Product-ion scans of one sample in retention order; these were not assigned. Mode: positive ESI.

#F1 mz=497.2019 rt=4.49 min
m/e | int
106.069 | 10
117.087 | 11
125.096 | 12
130.095 | 10
131.090 | 10
145.097 | 15
150.109 | 11
151.112 | 14
155.992 | 9
175.138 | 9
209.048 | 13
214.138 | 9
219.121 | 9
235.134 | 11
236.132 | 10
259.095 | 23
260.101 | 11
261.110 | 100
262.114 | 9
268.192 | 9
279.114 | 9
303.085 | 11
329.128 | 9
342.154 | 12
358.676 | 9
422.203 | 11
437.180 | 13
438.176 | 13
463.278 | 13
471.197 | 14
477.290 | 19
494.313 | 11
495.167 | 17
495.263 | 17
495.344 | 12
497.200 | 68

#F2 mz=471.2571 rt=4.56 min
m/e | int
93.069 | 30
97.066 | 50
110.105 | 32
134.107 | 30
135.110 | 29
167.145 | 27
169.143 | 27
175.109 | 28
189.112 | 31
199.099 | 30
215.139 | 30
227.059 | 38
233.077 | 28
241.159 | 41
244.157 | 32
245.130 | 31
245.161 | 32
247.027 | 33
261.110 | 78
283.088 | 35
283.162 | 44
287.161 | 29
291.196 | 31
300.074 | 28
301.088 | 30
325.207 | 29
339.227 | 28
341.219 | 30
356.292 | 28
433.304 | 31
435.285 | 39
453.173 | 28
453.338 | 44
469.240 | 35
469.287 | 31
471.263 | 100

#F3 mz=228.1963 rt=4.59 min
m/e | int
95.049 | 54
95.084 | 100
109.101 | 71
110.106 | 54
111.021 | 50
121.103 | 54
125.099 | 50
137.101 | 45
145.089 | 58
150.063 | 47
150.138 | 51
151.109 | 61
153.070 | 65
167.142 | 56
169.130 | 59
175.143 | 48
184.076 | 49
186.102 | 61
189.070 | 45
189.092 | 46
193.094 | 51
193.116 | 46
193.159 | 87
194.100 | 56
196.100 | 55
200.104 | 51
205.082 | 52
208.108 | 58
209.152 | 64
211.100 | 71
211.140 | 89
211.171 | 50
218.100 | 45
224.099 | 48
225.127 | 58
228.200 | 76

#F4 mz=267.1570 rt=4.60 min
m/e | int
83.085 | 16
99.078 | 17
102.091 | 16
112.037 | 23
113.058 | 19
113.099 | 18
117.050 | 16
133.097 | 18
137.059 | 19
139.077 | 19
149.065 | 20
149.979 | 20
151.114 | 40
153.090 | 21
164.121 | 21
165.123 | 20
170.065 | 18
178.083 | 16
185.127 | 18
191.082 | 21
194.109 | 17
195.099 | 19
208.098 | 27
212.065 | 23
213.172 | 23
221.171 | 18
225.112 | 22
225.154 | 17
226.109 | 22
228.099 | 19
231.135 | 17
233.152 | 21
247.124 | 19
248.094 | 24
249.149 | 33
267.159 | 100

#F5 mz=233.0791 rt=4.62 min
m/e | int
87.044 | 11
105.034 | 18
117.109 | 10
131.001 | 17
131.085 | 11
133.062 | 12
137.059 | 10
154.071 | 8
160.084 | 8
161.013 | 9
163.074 | 10
171.085 | 12
172.094 | 36
172.123 | 12
174.066 | 12
174.107 | 12
179.003 | 9
184.082 | 8
187.100 | 12
189.095 | 11
192.073 | 11
194.070 | 9
194.187 | 9
197.017 | 9
197.053 | 8
202.092 | 11
207.109 | 8
209.057 | 9
210.101 | 11
211.114 | 10
215.064 | 8
217.054 | 10
218.068 | 9
226.035 | 9
233.076 | 100

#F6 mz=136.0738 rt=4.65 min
m/e | int
91.055 | 3
109.960 | 22
124.055 | 17
133.052 | 20
136.074 | 100

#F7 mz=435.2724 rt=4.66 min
m/e | int
83.049 | 13
97.098 | 15
143.085 | 11
152.039 | 11
156.094 | 11
178.091 | 11
179.093 | 14
180.092 | 10
189.114 | 10
191.104 | 11
193.000 | 11
212.094 | 13
217.142 | 11
227.129 | 11
228.832 | 14
229.143 | 11
248.216 | 13
255.028 | 12
261.105 | 11
263.130 | 11
265.098 | 11
294.125 | 12
318.169 | 11
343.187 | 15
351.225 | 12
383.241 | 11
397.235 | 20
399.243 | 24
415.236 | 17
417.273 | 14
425.207 | 12
427.740 | 12
431.110 | 12
433.219 | 25
433.254 | 27
435.271 | 100

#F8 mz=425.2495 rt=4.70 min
m/e | int
93.070 | 28
111.082 | 46
121.101 | 28
141.096 | 33
147.115 | 30
149.065 | 31
153.088 | 30
163.111 | 27
183.101 | 27
185.089 | 30
193.163 | 38
198.054 | 28
214.140 | 33
221.112 | 38
222.987 | 30
229.095 | 27
241.150 | 28
268.124 | 36
275.132 | 49
277.095 | 29
295.085 | 27
295.114 | 38
296.106 | 33
302.279 | 30
310.197 | 27
312.179 | 34
313.132 | 29
320.140 | 34
324.101 | 28
355.190 | 31
395.726 | 29
407.215 | 38
411.232 | 33
422.256 | 34
423.229 | 89
425.251 | 100

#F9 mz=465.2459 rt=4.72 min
m/e | int
107.087 | 26
109.065 | 24
133.064 | 28
149.057 | 21
177.095 | 24
178.094 | 20
198.073 | 21
201.129 | 25
205.116 | 22
216.114 | 24
220.140 | 23
223.114 | 25
225.109 | 26
227.122 | 31
240.150 | 24
241.140 | 21
257.157 | 21
261.113 | 36
263.075 | 23
290.211 | 71
291.218 | 41
342.667 | 27
376.691 | 23
385.185 | 23
389.262 | 23
395.231 | 22
415.083 | 23
426.199 | 21
429.246 | 39
430.197 | 21
437.203 | 23
447.259 | 25
462.325 | 60
463.231 | 38
463.319 | 49
465.245 | 100

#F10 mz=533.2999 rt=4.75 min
m/e | int
92.059 | 21
97.062 | 21
107.083 | 28
109.066 | 22
125.098 | 21
127.076 | 20
137.129 | 20
143.068 | 22
180.968 | 22
227.128 | 42
231.114 | 32
245.107 | 21
245.145 | 20
261.109 | 25
277.151 | 21
290.129 | 20
293.181 | 27
309.217 | 23
320.190 | 22
323.178 | 31
333.163 | 28
358.653 | 21
369.236 | 21
387.237 | 33
388.243 | 21
391.206 | 21
393.224 | 34
435.269 | 20
475.282 | 24
489.269 | 21
497.286 | 21
513.221 | 25
530.366 | 23
531.247 | 35
531.294 | 52
533.306 | 100

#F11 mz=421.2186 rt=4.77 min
m/e | int
105.037 | 11
107.085 | 13
123.085 | 12
135.083 | 14
149.058 | 13
157.104 | 14
158.082 | 12
161.096 | 15
167.106 | 25
190.140 | 15
195.102 | 13
199.009 | 12
202.112 | 13
216.053 | 13
216.103 | 12
220.134 | 12
240.157 | 12
245.078 | 13
279.167 | 12
281.074 | 14
283.158 | 14
291.152 | 12
304.164 | 12
309.118 | 18
315.140 | 15
324.151 | 12
331.132 | 13
355.295 | 12
374.218 | 12
385.190 | 14
396.185 | 13
397.960 | 12
409.179 | 12
412.225 | 12
419.238 | 61
421.217 | 100

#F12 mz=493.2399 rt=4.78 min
m/e | int
85.066 | 8
94.065 | 8
95.063 | 9
109.065 | 8
125.100 | 15
133.104 | 14
135.081 | 9
173.080 | 10
181.048 | 11
184.076 | 8
188.139 | 8
190.096 | 9
235.106 | 8
247.092 | 8
249.110 | 13
251.121 | 8
267.128 | 13
277.220 | 8
290.213 | 9
303.193 | 9
305.134 | 20
307.184 | 8
317.219 | 9
321.147 | 9
331.171 | 9
364.114 | 8
365.227 | 8
383.199 | 8
394.173 | 8
418.277 | 9
421.047 | 8
473.210 | 8
477.249 | 8
477.282 | 8
491.259 | 26
493.239 | 100

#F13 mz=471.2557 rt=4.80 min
m/e | int
119.087 | 37
121.103 | 45
137.132 | 43
144.095 | 33
171.100 | 45
173.117 | 40
175.134 | 32
176.115 | 33
201.124 | 34
216.091 | 33
219.106 | 32
227.131 | 96
233.078 | 72
239.058 | 32
245.135 | 47
245.196 | 32
246.135 | 49
249.109 | 38
261.109 | 50
262.116 | 34
265.175 | 37
269.143 | 40
273.111 | 53
283.149 | 37
298.148 | 34
317.173 | 39
352.180 | 36
401.174 | 32
424.194 | 45
436.285 | 37
452.301 | 44
453.244 | 100
453.334 | 36
469.149 | 74
469.243 | 35
469.273 | 49

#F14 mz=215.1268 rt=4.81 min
m/e | int
81.073 | 51
95.084 | 42
105.033 | 100
105.053 | 37
106.058 | 37
109.100 | 41
112.002 | 51
112.056 | 66
131.008 | 43
133.927 | 37
151.155 | 43
155.109 | 56
161.065 | 55
162.137 | 37
165.212 | 36
167.791 | 31
169.161 | 42
171.106 | 31
172.132 | 34
173.167 | 33
174.950 | 41
179.063 | 43
179.141 | 40
181.131 | 36
182.098 | 40
193.079 | 51
194.092 | 84
195.135 | 32
197.081 | 40
197.156 | 42
200.068 | 32
203.088 | 42
203.122 | 40
209.058 | 38
212.056 | 39
215.130 | 34

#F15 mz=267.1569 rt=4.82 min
m/e | int
85.085 | 20
91.056 | 21
92.059 | 19
93.071 | 22
95.089 | 18
115.075 | 17
121.081 | 18
137.105 | 20
151.116 | 19
152.044 | 21
153.096 | 23
155.106 | 18
164.125 | 21
165.125 | 17
177.169 | 20
183.103 | 17
185.075 | 24
186.111 | 21
190.094 | 21
195.096 | 20
197.117 | 29
199.076 | 17
207.174 | 37
209.148 | 21
217.106 | 20
223.165 | 17
227.110 | 20
228.074 | 22
234.140 | 21
236.030 | 21
237.094 | 29
245.108 | 23
248.106 | 18
249.151 | 56
250.189 | 18
267.158 | 100

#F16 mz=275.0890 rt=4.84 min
m/e | int
83.047 | 42
91.053 | 48
97.100 | 44
105.034 | 49
107.070 | 53
120.051 | 42
123.040 | 44
124.088 | 56
133.059 | 66
135.076 | 40
137.056 | 37
153.088 | 40
165.064 | 48
166.129 | 45
186.061 | 52
191.043 | 51
191.090 | 44
192.947 | 48
194.977 | 38
197.989 | 37
199.059 | 50
202.092 | 40
212.166 | 49
213.042 | 38
227.136 | 36
228.063 | 41
239.169 | 40
241.255 | 51
243.232 | 67
247.089 | 47
249.137 | 38
253.978 | 56
255.102 | 94
258.133 | 41
264.116 | 48
275.090 | 100

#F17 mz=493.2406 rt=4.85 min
m/e | int
105.027 | 5
107.081 | 4
127.109 | 4
139.077 | 4
143.111 | 4
167.090 | 5
177.130 | 7
180.143 | 5
183.145 | 4
187.117 | 5
207.112 | 5
227.129 | 4
246.830 | 6
249.109 | 6
254.100 | 8
261.103 | 6
267.050 | 5
300.167 | 4
303.203 | 4
305.179 | 7
307.162 | 4
307.197 | 5
325.168 | 5
345.252 | 5
350.678 | 6
355.662 | 5
368.682 | 5
369.224 | 4
431.271 | 4
433.265 | 4
449.276 | 4
469.128 | 4
474.258 | 5
482.232 | 4
491.253 | 10
493.240 | 100

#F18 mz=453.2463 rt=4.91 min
m/e | int
109.106 | 11
121.107 | 15
125.093 | 12
135.085 | 13
141.136 | 13
149.131 | 13
151.106 | 13
163.037 | 11
163.114 | 12
167.073 | 11
168.116 | 12
179.144 | 12
189.117 | 11
193.074 | 13
206.088 | 11
209.131 | 12
221.085 | 15
223.133 | 12
223.166 | 12
227.134 | 15
233.159 | 13
236.119 | 11
246.022 | 11
259.098 | 11
265.142 | 13
274.049 | 12
301.155 | 15
322.178 | 11
330.189 | 12
391.250 | 12
401.273 | 16
413.146 | 13
434.286 | 11
450.262 | 13
451.269 | 43
453.245 | 100

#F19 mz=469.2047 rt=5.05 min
m/e | int
95.088 | 10
97.066 | 10
123.118 | 10
141.089 | 11
147.117 | 15
148.120 | 11
151.110 | 17
155.111 | 10
165.130 | 11
167.111 | 11
213.161 | 11
216.094 | 11
223.135 | 23
230.136 | 10
245.138 | 20
250.193 | 11
261.108 | 17
269.108 | 11
279.247 | 14
285.168 | 10
296.197 | 17
301.178 | 11
303.192 | 12
313.177 | 20
315.189 | 14
320.884 | 12
354.141 | 10
409.180 | 34
410.191 | 16
416.150 | 16
427.160 | 15
431.324 | 11
451.264 | 16
461.280 | 10
467.271 | 30
469.204 | 100

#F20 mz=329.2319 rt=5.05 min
m/e | int
93.071 | 76
98.099 | 40
107.085 | 36
123.115 | 36
125.064 | 35
127.111 | 70
139.112 | 68
147.079 | 37
149.059 | 48
159.096 | 40
174.999 | 42
175.092 | 41
179.122 | 42
181.121 | 51
185.121 | 40
189.163 | 46
211.130 | 37
213.071 | 34
217.074 | 36
224.066 | 35
227.059 | 47
228.129 | 39
241.063 | 37
250.117 | 36
251.195 | 41
257.085 | 37
265.214 | 64
287.180 | 39
293.220 | 41
294.217 | 62
295.224 | 47
311.219 | 84
313.247 | 41
320.161 | 37
327.175 | 52
329.228 | 100

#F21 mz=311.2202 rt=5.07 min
m/e | int
95.087 | 31
97.099 | 24
99.046 | 36
105.070 | 31
119.053 | 29
122.120 | 24
123.118 | 24
125.100 | 26
135.079 | 23
139.075 | 28
165.125 | 39
166.127 | 25
170.021 | 23
172.072 | 26
184.119 | 37
186.110 | 23
186.930 | 24
195.068 | 24
203.099 | 23
227.063 | 23
241.079 | 24
262.121 | 28
264.005 | 22
281.057 | 25
283.023 | 27
284.175 | 23
285.104 | 29
289.127 | 24
291.108 | 28
291.196 | 37
292.154 | 23
292.187 | 24
293.213 | 60
295.230 | 42
309.159 | 42
311.217 | 100

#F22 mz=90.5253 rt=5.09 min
m/e | int
77.520 | 40
79.020 | 66
81.517 | 36
84.501 | 19
87.005 | 39
88.021 | 100
88.523 | 36

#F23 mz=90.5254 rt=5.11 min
m/e | int
79.017 | 50
81.107 | 29
88.022 | 100
88.526 | 37

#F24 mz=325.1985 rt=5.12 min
m/e | int
83.089 | 71
98.985 | 83
99.079 | 68
105.035 | 85
109.099 | 67
112.117 | 65
127.038 | 69
129.087 | 60
133.062 | 83
145.106 | 68
149.103 | 69
151.073 | 100
152.082 | 65
165.095 | 100
183.137 | 63
191.071 | 63
191.110 | 79
203.145 | 67
207.103 | 68
227.059 | 86
227.082 | 63
245.053 | 71
246.162 | 73
251.200 | 61
259.095 | 66
262.225 | 65
263.114 | 67
271.127 | 62
289.180 | 87
291.202 | 80
309.192 | 88
311.835 | 64
313.195 | 83
317.704 | 68
323.146 | 64
323.186 | 63

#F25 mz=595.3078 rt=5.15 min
m/e | int
99.085 | 25
117.089 | 25
126.101 | 22
141.088 | 23
161.099 | 23
165.088 | 31
191.102 | 23
195.132 | 24
209.081 | 32
227.057 | 27
227.129 | 37
231.137 | 25
253.101 | 25
267.153 | 24
274.131 | 24
275.242 | 22
279.124 | 22
279.159 | 25
317.280 | 24
320.135 | 23
324.126 | 23
336.261 | 23
338.113 | 40
339.177 | 32
350.172 | 30
353.209 | 29
365.134 | 36
385.141 | 23
393.195 | 24
405.231 | 26
561.362 | 23
575.313 | 23
593.327 | 98
593.390 | 31
593.407 | 54
595.309 | 100

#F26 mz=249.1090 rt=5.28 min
m/e | int
93.065 | 18
93.086 | 24
99.045 | 18
103.064 | 10
123.040 | 18
127.038 | 21
135.076 | 16
135.117 | 17
136.006 | 13
136.076 | 14
137.126 | 25
149.099 | 20
160.101 | 21
165.026 | 12
169.130 | 19
173.010 | 17
189.125 | 13
191.098 | 25
193.124 | 12
207.083 | 16
207.137 | 20
208.148 | 22
210.112 | 28
211.058 | 17
215.095 | 27
216.059 | 10
216.111 | 15
217.033 | 24
222.144 | 27
227.097 | 16
230.151 | 19
232.125 | 21
233.095 | 20
247.130 | 22
249.106 | 100

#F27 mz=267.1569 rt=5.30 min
m/e | int
93.069 | 21
105.033 | 18
123.040 | 35
125.097 | 29
126.092 | 22
133.098 | 22
135.082 | 21
147.033 | 21
148.045 | 21
149.031 | 24
149.894 | 17
160.043 | 20
173.156 | 18
178.059 | 21
197.014 | 21
203.046 | 24
211.018 | 18
215.177 | 19
220.078 | 17
223.214 | 22
224.114 | 21
225.104 | 17
226.094 | 21
227.034 | 17
235.063 | 17
236.092 | 32
237.095 | 22
239.209 | 23
249.143 | 22
250.108 | 19
251.161 | 26
251.202 | 19
254.096 | 19
255.113 | 17
265.143 | 17
267.158 | 100

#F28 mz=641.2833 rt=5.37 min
m/e | int
100.046 | 15
137.101 | 17
154.098 | 13
164.052 | 12
171.100 | 12
187.142 | 12
213.073 | 12
227.054 | 27
227.094 | 12
227.130 | 39
233.082 | 11
233.189 | 12
239.141 | 13
249.156 | 12
263.080 | 14
279.109 | 13
279.203 | 11
294.212 | 13
321.104 | 12
345.163 | 29
396.240 | 14
397.212 | 16
399.241 | 13
414.181 | 11
417.282 | 23
453.176 | 39
453.317 | 12
454.183 | 17
454.325 | 11
471.192 | 15
497.258 | 13
511.315 | 13
623.284 | 15
638.342 | 17
639.349 | 15
641.279 | 100

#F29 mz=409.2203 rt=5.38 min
m/e | int
86.061 | 9
95.088 | 10
97.101 | 9
103.042 | 9
107.084 | 9
109.064 | 9
125.104 | 9
127.087 | 16
133.068 | 10
137.047 | 9
157.103 | 9
163.073 | 15
165.099 | 13
172.088 | 8
191.038 | 9
193.129 | 11
196.164 | 9
205.113 | 9
221.153 | 10
227.133 | 14
240.169 | 8
246.102 | 12
251.115 | 11
271.146 | 9
296.225 | 10
307.670 | 9
316.108 | 9
335.663 | 10
368.176 | 9
373.280 | 8
377.683 | 10
386.224 | 8
389.717 | 12
395.354 | 11
407.238 | 20
409.219 | 100

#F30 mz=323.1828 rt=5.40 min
m/e | int
97.099 | 19
105.070 | 21
114.088 | 17
123.115 | 21
125.098 | 26
135.078 | 18
137.059 | 18
139.110 | 19
151.079 | 32
151.150 | 20
154.090 | 18
157.103 | 42
165.092 | 19
166.131 | 22
167.068 | 23
190.072 | 18
204.143 | 21
210.052 | 18
222.138 | 20
227.059 | 30
242.071 | 17
245.068 | 24
249.070 | 18
255.142 | 22
259.169 | 81
260.175 | 18
277.133 | 18
281.121 | 18
287.157 | 18
289.188 | 34
305.171 | 38
306.196 | 19
321.110 | 100
321.203 | 85
321.261 | 18
323.185 | 65

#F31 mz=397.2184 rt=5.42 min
m/e | int
95.087 | 12
107.093 | 14
123.116 | 12
125.060 | 13
142.123 | 13
153.051 | 15
155.106 | 14
157.099 | 14
163.081 | 17
175.061 | 12
177.066 | 13
199.136 | 13
211.067 | 14
215.078 | 13
216.132 | 12
225.106 | 15
229.124 | 17
231.129 | 12
249.194 | 13
256.130 | 13
263.078 | 15
289.154 | 12
297.143 | 13
297.181 | 14
301.211 | 12
313.089 | 12
341.162 | 16
378.167 | 16
378.341 | 15
378.755 | 12
379.209 | 19
379.324 | 25
395.184 | 15
395.247 | 28
395.690 | 14
397.220 | 100

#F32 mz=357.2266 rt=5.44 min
m/e | int
105.034 | 48
107.087 | 20
111.092 | 22
121.025 | 19
123.078 | 19
127.130 | 26
135.119 | 18
139.078 | 21
142.095 | 20
151.107 | 18
159.119 | 20
163.079 | 62
167.146 | 19
169.120 | 18
175.102 | 19
179.070 | 41
186.129 | 18
188.054 | 19
199.152 | 18
213.052 | 19
229.753 | 21
234.144 | 20
255.161 | 18
277.181 | 18
280.261 | 19
285.138 | 22
291.230 | 18
292.677 | 19
317.314 | 19
321.290 | 19
337.165 | 21
340.132 | 19
353.098 | 18
355.251 | 29
355.287 | 31
357.222 | 100

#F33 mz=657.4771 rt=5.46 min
m/e | int
99.085 | 40
117.091 | 96
118.095 | 31
137.138 | 42
155.107 | 33
167.108 | 44
171.106 | 50
175.136 | 48
176.137 | 41
177.132 | 33
211.097 | 34
227.127 | 58
229.143 | 32
233.177 | 100
281.194 | 33
305.183 | 32
329.940 | 33
331.176 | 38
333.205 | 34
345.172 | 68
347.187 | 33
365.138 | 33
389.074 | 35
390.197 | 33
412.726 | 40
415.235 | 42
469.246 | 65
479.211 | 33
483.407 | 37
605.375 | 33
623.346 | 35
638.423 | 37
639.372 | 37
639.414 | 31
655.336 | 52
657.479 | 38

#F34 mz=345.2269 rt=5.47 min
m/e | int
95.087 | 19
100.082 | 17
105.033 | 28
107.089 | 16
109.102 | 36
121.104 | 32
135.122 | 29
137.095 | 16
137.131 | 16
141.111 | 16
147.115 | 17
151.031 | 18
161.101 | 15
163.074 | 100
164.080 | 18
171.105 | 20
172.108 | 17
183.135 | 17
187.095 | 17
189.111 | 32
215.135 | 26
233.075 | 18
237.221 | 28
247.205 | 15
251.195 | 15
252.202 | 15
255.232 | 15
261.054 | 16
283.165 | 16
297.209 | 18
311.254 | 25
322.678 | 16
325.241 | 17
329.270 | 29
338.181 | 15
343.217 | 21

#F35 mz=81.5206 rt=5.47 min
m/e | int
79.016 | 100

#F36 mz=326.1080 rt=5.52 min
m/e | int
97.099 | 4
99.077 | 5
105.033 | 64
106.039 | 5
107.086 | 8
123.115 | 4
125.071 | 5
149.061 | 94
150.065 | 12
161.078 | 4
164.024 | 4
170.115 | 4
189.044 | 6
201.022 | 4
207.052 | 8
225.061 | 8
228.186 | 4
237.205 | 4
242.904 | 4
263.237 | 4
269.088 | 6
273.095 | 4
285.138 | 5
289.256 | 4
292.223 | 6
293.205 | 4
294.071 | 4
301.270 | 4
303.075 | 10
307.264 | 7
309.208 | 5
311.069 | 10
313.068 | 4
316.766 | 5
326.108 | 100

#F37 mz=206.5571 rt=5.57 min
m/e | int
77.098 | 7
95.051 | 6
105.034 | 100
106.037 | 16
106.063 | 5
107.089 | 6
117.012 | 6
127.152 | 5
149.089 | 5
153.127 | 6
160.992 | 40
177.031 | 7
179.002 | 28
180.001 | 8
186.042 | 7
195.050 | 73
196.119 | 16
197.012 | 19
198.014 | 6
199.014 | 5
201.005 | 5
204.051 | 23
204.971 | 5

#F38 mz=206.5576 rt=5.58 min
m/e | int
84.052 | 5
95.049 | 5
105.034 | 100
106.036 | 6
138.080 | 7
143.037 | 6
150.984 | 5
160.991 | 53
164.026 | 5
164.082 | 5
169.001 | 5
172.111 | 5
177.034 | 6
178.110 | 5
179.000 | 24
182.128 | 5
186.048 | 11
193.187 | 5
195.049 | 29
195.121 | 6
196.052 | 7
196.122 | 6
197.011 | 24
197.044 | 5
198.013 | 5
204.052 | 25
204.971 | 5

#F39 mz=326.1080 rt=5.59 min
m/e | int
81.069 | 7
96.087 | 6
99.047 | 5
105.033 | 58
135.069 | 8
137.098 | 7
140.144 | 7
145.013 | 6
149.059 | 100
150.062 | 7
173.138 | 7
175.145 | 8
183.096 | 7
191.112 | 7
199.041 | 6
205.122 | 7
207.048 | 8
209.053 | 6
209.113 | 7
219.059 | 6
225.061 | 11
226.062 | 7
248.093 | 6
250.039 | 6
251.081 | 6
251.159 | 6
265.091 | 6
265.218 | 6
291.193 | 9
305.116 | 5
306.817 | 6
307.191 | 8
307.227 | 10
309.242 | 7
311.077 | 6
326.106 | 68

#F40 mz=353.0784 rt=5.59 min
m/e | int
122.107 | 26
125.098 | 31
136.959 | 31
143.106 | 31
149.060 | 21
151.114 | 23
163.073 | 29
163.150 | 24
195.135 | 27
208.140 | 25
209.122 | 20
211.133 | 21
213.163 | 32
215.078 | 40
231.211 | 23
235.130 | 21
249.191 | 23
279.233 | 21
285.151 | 26
294.196 | 27
296.112 | 31
296.177 | 21
300.205 | 25
301.211 | 26
305.193 | 27
307.221 | 20
317.215 | 31
322.131 | 29
325.222 | 25
334.218 | 20
334.271 | 21
337.232 | 33
338.206 | 24
348.329 | 25
351.214 | 83
353.073 | 100

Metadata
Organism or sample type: Homo sapiens
Instrument: maXis (Bruker Daltonics maXis series)
Preparation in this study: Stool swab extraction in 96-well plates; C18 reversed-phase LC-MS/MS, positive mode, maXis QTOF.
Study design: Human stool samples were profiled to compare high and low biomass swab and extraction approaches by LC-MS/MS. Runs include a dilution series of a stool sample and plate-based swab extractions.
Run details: material: human stool
Study: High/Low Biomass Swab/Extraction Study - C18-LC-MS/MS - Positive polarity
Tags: HighBiomass, LowBiomass
